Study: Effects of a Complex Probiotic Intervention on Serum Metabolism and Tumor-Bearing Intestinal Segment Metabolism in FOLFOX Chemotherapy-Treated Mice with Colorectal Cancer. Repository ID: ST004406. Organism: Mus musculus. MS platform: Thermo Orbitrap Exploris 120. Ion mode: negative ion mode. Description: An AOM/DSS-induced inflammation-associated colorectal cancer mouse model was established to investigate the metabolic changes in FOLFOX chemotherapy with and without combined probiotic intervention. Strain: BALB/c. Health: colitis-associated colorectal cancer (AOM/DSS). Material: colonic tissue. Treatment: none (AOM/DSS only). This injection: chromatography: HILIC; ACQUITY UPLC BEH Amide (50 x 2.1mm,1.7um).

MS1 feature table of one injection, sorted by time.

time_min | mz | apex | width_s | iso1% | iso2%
1.25 | 236.092 | 5.2e5 | 3 | - | -
1.25 | 816.529 | 4.9e5 | 5 | 49 | -
1.25 | 159.041 | 4.9e5 | 7 | - | -
1.25 | 198.017 | 4.6e5 | 5 | - | -
1.25 | 161.009 | 4.4e5 | 8 | - | -
1.25 | 184.927 | 4.1e5 | 11 | - | -
1.25 | 147.029 | 3.8e5 | 45 | - | -
1.25 | 418.055 | 3.7e5 | 3 | - | -
1.25 | 261.054 | 3.7e5 | 4 | - | -
1.25 | 199.001 | 3.7e5 | 5 | - | -
1.25 | 258.055 | 3.0e5 | 7 | - | -
1.25 | 342.076 | 2.9e5 | 4 | - | -
1.25 | 261.019 | 2.9e5 | 5 | - | -
1.25 | 329.151 | 2.8e5 | 5 | - | -
1.25 | 211.000 | 2.8e5 | 25 | - | -
1.25 | 223.976 | 2.7e5 | 4 | - | -
1.25 | 211.108 | 2.5e5 | 7 | - | -
1.25 | 795.548 | 2.5e5 | 10 | - | -
1.25 | 206.042 | 2.4e5 | 6 | - | -
1.25 | 231.008 | 2.4e5 | 3 | - | -
1.25 | 313.020 | 2.3e5 | 3 | - | -
1.25 | 329.189 | 2.3e5 | 5 | - | -
1.25 | 144.869 | 2.2e5 | 13 | - | -
1.25 | 313.131 | 2.2e5 | 3 | - | -
1.25 | 407.200 | 2.1e5 | 6 | - | -
1.25 | 167.834 | 1.9e5 | 9 | - | -
1.25 | 766.509 | 1.9e5 | 12 | - | -
1.25 | 303.012 | 1.6e5 | 5 | - | -
1.25 | 132.886 | 1.6e5 | 5 | - | -
1.25 | 200.014 | 1.6e5 | 6 | - | -
1.25 | 229.047 | 1.5e5 | 3 | - | -
1.25 | 407.062 | 1.5e5 | 3 | - | -
1.25 | 266.043 | 1.4e5 | 8 | - | -
1.25 | 116.003 | 1.4e5 | 9 | - | -
1.25 | 477.261 | 1.3e5 | 9 | - | -
1.25 | 160.025 | 1.2e5 | 22 | - | -
1.25 | 124.991 | 1.2e5 | 4 | - | -
1.25 | 368.013 | 1.1e5 | 3 | - | -
1.25 | 356.074 | 1.1e5 | 3 | - | -
1.25 | 180.077 | 1.1e5 | 15 | - | -
1.25 | 110.024 | 7.9e4 | 3 | - | -
1.26 | 71.014 | 9.5e5 | 12 | - | -
1.26 | 300.073 | 9.2e5 | 19 | - | -
1.26 | 266.921 | 9.2e5 | 5 | - | -
1.26 | 295.049 | 7.8e5 | 3 | 27 | -
1.26 | 154.036 | 6.9e5 | 39 | - | -
1.26 | 224.067 | 6.0e5 | 7 | - | -
1.26 | 367.044 | 6.0e5 | 3 | - | -
1.26 | 198.026 | 5.8e5 | 5 | - | -
1.26 | 183.015 | 5.7e5 | 17 | - | -
1.26 | 131.071 | 5.5e5 | 3 | - | -
1.26 | 290.918 | 4.5e5 | 5 | - | -
1.26 | 479.276 | 4.5e5 | 11 | 30 | -
1.26 | 250.947 | 4.4e5 | 7 | - | -
1.26 | 465.098 | 4.3e5 | 3 | - | -
1.26 | 597.302 | 4.0e5 | 4 | 29 | -
1.26 | 152.883 | 3.9e5 | 7 | - | -
1.26 | 844.558 | 3.5e5 | 7 | 60 | 41
1.26 | 138.970 | 3.4e5 | 11 | - | -
1.26 | 297.073 | 3.1e5 | 7 | - | -
1.26 | 618.956 | 3.0e5 | 5 | - | -
1.26 | 282.085 | 2.9e5 | 4 | - | -
1.26 | 295.111 | 2.8e5 | 5 | - | -
1.26 | 276.028 | 2.8e5 | 14 | - | -
1.26 | 748.526 | 2.7e5 | 11 | - | -
1.26 | 96.969 | 2.5e5 | 7 | - | -
1.26 | 818.540 | 2.4e5 | 6 | 82 | -
1.26 | 338.042 | 2.3e5 | 4 | - | -
1.26 | 248.034 | 2.3e5 | 9 | - | -
1.26 | 365.014 | 2.1e5 | 4 | - | -
1.26 | 768.527 | 2.0e5 | 7 | - | -
1.26 | 650.904 | 1.9e5 | 3 | - | -
1.26 | 228.965 | 1.8e5 | 3 | - | -
1.26 | 310.000 | 1.8e5 | 4 | - | -
1.26 | 82.954 | 1.8e5 | 40 | - | -
1.26 | 740.522 | 1.6e5 | 21 | - | -
1.26 | 308.072 | 1.4e5 | 4 | - | -
1.26 | 652.901 | 1.4e5 | 3 | - | -
1.26 | 498.290 | 1.3e5 | 11 | - | -
1.26 | 250.995 | 1.3e5 | 5 | - | -
1.26 | 229.064 | 1.1e5 | 6 | - | -
1.26 | 121.971 | 1.1e5 | 5 | - | -
1.26 | 484.915 | 9.7e4 | 5 | - | -
1.26 | 286.057 | 9.0e4 | 5 | - | -
1.26 | 214.144 | 7.7e4 | 3 | - | -
1.27 | 255.047 | 7.5e5 | 3 | - | -
1.27 | 220.008 | 4.4e5 | 14 | - | -
1.27 | 234.956 | 3.8e5 | 6 | - | -
1.27 | 132.900 | 3.7e5 | 9 | - | -
1.27 | 322.068 | 3.2e5 | 3 | - | -
1.27 | 413.056 | 3.1e5 | 6 | - | -
1.27 | 569.271 | 2.5e5 | 6 | - | -
1.27 | 137.891 | 2.4e5 | 9 | - | -
1.27 | 379.099 | 2.2e5 | 5 | - | -
1.27 | 156.066 | 1.9e5 | 29 | - | -
1.27 | 118.969 | 1.8e5 | 28 | - | -
1.27 | 488.090 | 1.8e5 | 9 | - | -
1.27 | 230.950 | 1.6e5 | 3 | - | -
1.27 | 230.024 | 1.5e5 | 33 | - | -
1.27 | 149.045 | 1.3e5 | 9 | - | -
1.27 | 315.002 | 1.2e5 | 5 | - | -
1.27 | 747.514 | 1.1e5 | 13 | - | -
1.27 | 154.880 | 1.1e5 | 3 | - | -
1.27 | 179.988 | 1.1e5 | 28 | - | -
1.27 | 474.074 | 9.8e4 | 15 | - | -
1.28 | 135.894 | 7.9e5 | 10 | - | -
1.28 | 79.957 | 6.9e5 | 64 | - | -
1.28 | 135.970 | 6.6e5 | 27 | - | -
1.28 | 137.917 | 5.7e5 | 11 | - | -
1.28 | 156.004 | 4.2e5 | 43 | - | -
1.28 | 329.917 | 4.0e5 | 6 | - | -
1.28 | 367.098 | 3.5e5 | 13 | - | -
1.28 | 150.886 | 3.4e5 | 7 | - | -
1.28 | 722.511 | 2.4e5 | 21 | 59 | -
1.28 | 111.947 | 2.4e5 | 69 | - | -
1.28 | 293.940 | 2.1e5 | 6 | - | -
1.28 | 251.015 | 2.0e5 | 24 | - | -
1.28 | 482.917 | 1.9e5 | 5 | - | -
1.28 | 345.891 | 1.9e5 | 4 | - | -
1.28 | 843.549 | 1.9e5 | 15 | - | -
1.28 | 210.960 | 1.8e5 | 9 | - | -
1.28 | 762.503 | 1.8e5 | 16 | - | -
1.28 | 500.889 | 1.6e5 | 3 | - | -
1.28 | 796.545 | 1.6e5 | 10 | - | -
1.28 | 228.953 | 1.4e5 | 5 | - | -
1.28 | 85.004 | 1.3e5 | 32 | - | -
1.28 | 764.521 | 1.3e5 | 19 | - | -
1.28 | 347.888 | 1.3e5 | 7 | - | -
1.28 | 309.914 | 1.2e5 | 7 | - | -
1.28 | 244.931 | 1.2e5 | 3 | - | -
1.28 | 871.579 | 1.2e5 | 12 | - | -
1.28 | 211.850 | 1.1e5 | 7 | - | -
1.28 | 190.050 | 1.1e5 | 23 | - | -
1.28 | 595.287 | 1.0e5 | 3 | - | -
1.28 | 241.046 | 9.9e4 | 19 | - | -
1.28 | 100.012 | 8.2e4 | 7 | - | -
1.28 | 118.014 | 8.0e4 | 15 | - | -
1.29 | 121.944 | 1.0e6 | 20 | - | -
1.29 | 177.905 | 3.8e5 | 9 | - | -
1.29 | 193.879 | 2.9e5 | 9 | - | -
1.29 | 194.986 | 2.8e5 | 9 | - | -
1.29 | 171.888 | 2.6e5 | 8 | - | -
1.29 | 331.914 | 2.3e5 | 6 | - | -
1.29 | 266.088 | 1.8e5 | 7 | - | -
1.29 | 315.940 | 1.8e5 | 7 | - | -
1.29 | 495.271 | 1.2e5 | 16 | - | -
1.29 | 115.998 | 8.8e4 | 4 | - | -
1.29 | 83.013 | 8.2e4 | 14 | - | -
1.29 | 253.834 | 8.1e4 | 8 | - | -
1.30 | 192.989 | 8.4e5 | 11 | - | -
1.30 | 326.109 | 6.6e5 | 7 | - | -
1.30 | 208.963 | 5.0e5 | 9 | - | -
1.30 | 114.019 | 4.6e5 | 42 | - | -
1.30 | 313.943 | 2.8e5 | 8 | - | -
1.30 | 309.024 | 2.7e5 | 9 | - | -
1.30 | 179.902 | 2.7e5 | 8 | - | -
1.30 | 267.072 | 2.3e5 | 5 | - | -
1.30 | 268.030 | 1.9e5 | 31 | - | -
1.30 | 213.087 | 1.8e5 | 16 | - | -
1.30 | 130.957 | 1.3e5 | 23 | - | -
1.30 | 209.853 | 1.3e5 | 7 | - | -
1.30 | 236.871 | 1.1e5 | 10 | - | -
1.30 | 242.789 | 1.1e5 | 5 | - | -
1.30 | 357.997 | 1.0e5 | 5 | - | -
1.30 | 226.815 | 9.4e4 | 5 | - | -
1.30 | 477.280 | 9.2e4 | 25 | - | -
1.30 | 385.050 | 9.2e4 | 17 | - | -
1.30 | 401.024 | 8.3e4 | 6 | - | -
1.32 | 293.051 | 5.8e5 | 7 | - | -
1.32 | 255.018 | 4.2e5 | 33 | - | -
1.32 | 204.924 | 2.5e5 | 19 | - | -
1.32 | 173.885 | 1.7e5 | 8 | - | -
1.32 | 95.976 | 1.3e5 | 33 | - | -
1.32 | 178.978 | 9.0e4 | 10 | - | -
1.33 | 202.108 | 1.0e6 | 4 | - | -
1.33 | 94.980 | 6.5e5 | 39 | - | -
1.33 | 116.972 | 5.7e5 | 28 | - | -
1.33 | 207.953 | 2.3e5 | 17 | - | -
1.33 | 220.898 | 2.0e5 | 16 | - | -
1.33 | 195.876 | 1.8e5 | 9 | - | -
1.33 | 303.082 | 1.3e5 | 13 | - | -
1.33 | 256.019 | 1.3e5 | 17 | - | -
1.33 | 326.186 | 1.0e5 | 31 | - | -
1.33 | 251.837 | 9.4e4 | 5 | - | -
1.33 | 222.895 | 8.8e4 | 7 | - | -
1.33 | 370.759 | 8.5e4 | 15 | - | -
1.33 | 258.963 | 8.2e4 | 11 | - | -
1.34 | 311.222 | 1.1e6 | 5 | 20 | -
1.34 | 353.232 | 1.1e6 | 6 | 24 | -
1.34 | 389.208 | 7.1e5 | 5 | 19 | 30
1.34 | 572.241 | 6.3e5 | 5 | 29 | 38
1.34 | 588.215 | 4.7e5 | 5 | 32 | 48
1.34 | 416.227 | 4.5e5 | 5 | 23 | -
1.34 | 306.007 | 3.3e5 | 12 | - | -
1.34 | 552.271 | 2.5e5 | 6 | - | -
1.34 | 176.980 | 1.7e5 | 32 | - | -
1.34 | 517.283 | 1.6e5 | 5 | - | -
1.34 | 411.190 | 1.3e5 | 3 | - | -
1.34 | 114.934 | 1.2e5 | 31 | - | -
1.34 | 327.767 | 1.1e5 | 9 | - | -
